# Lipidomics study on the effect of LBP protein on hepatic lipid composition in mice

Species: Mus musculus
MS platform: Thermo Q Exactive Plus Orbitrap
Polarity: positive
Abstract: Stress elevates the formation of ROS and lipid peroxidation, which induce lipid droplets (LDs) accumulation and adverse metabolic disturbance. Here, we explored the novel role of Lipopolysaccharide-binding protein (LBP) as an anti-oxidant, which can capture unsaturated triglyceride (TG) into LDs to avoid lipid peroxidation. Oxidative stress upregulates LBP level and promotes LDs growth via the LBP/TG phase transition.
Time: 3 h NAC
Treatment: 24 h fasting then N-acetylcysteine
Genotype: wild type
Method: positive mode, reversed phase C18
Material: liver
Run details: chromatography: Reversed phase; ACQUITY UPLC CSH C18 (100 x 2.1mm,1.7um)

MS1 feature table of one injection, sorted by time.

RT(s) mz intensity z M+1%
64 218.211 3.4e7 1 13
64 262.237 1.5e7 1 14
67 246.242 6.9e7 1 15
67 290.268 1.8e7 1 19
70 226.146 2.9e7 1 10
71 453.166 2.2e8 1 27
71 502.315 1.9e7 1 27
71 516.331 1.6e7 1 30
71 488.299 1.1e7 1 33
71 477.379 1.1e7 1 33
72 460.268 1.3e8 1 28
72 415.210 1.3e8 1 26
72 225.138 9.4e7 1 11
72 432.237 5.6e7 1 25
72 867.369 2.4e7 1 50
73 362.325 3.3e7 1 22
74 318.299 1.3e8 1 19
76 274.273 4.7e8 1 17
83 370.294 1.3e7 1 24
86 346.330 4.5e7 1 22
86 396.310 1.8e7 1 24
86 414.320 1.6e7 1 27
86 390.357 1.1e7 1 22
88 606.295 4.5e7 1 33
88 440.336 2.9e7 1 27
89 302.304 1.5e8 1 20
89 590.321 2.5e7 1 34
89 518.323 1.6e7 1 34
90 372.310 2.6e7 1 22
91 568.338 8.7e8 1 34
91 1135.670 2.9e7 1 66
93 1093.624 1.3e7 1 66
94 1111.670 1.6e7 1 61
96 544.338 3.1e8 1 32
96 526.292 2.1e8 1 32
96 1087.670 2.3e7 1 57
96 416.336 1.9e7 1 26
98 494.323 7.4e7 1 26
98 398.325 2.4e7 1 24
98 448.341 1.1e7 1 38
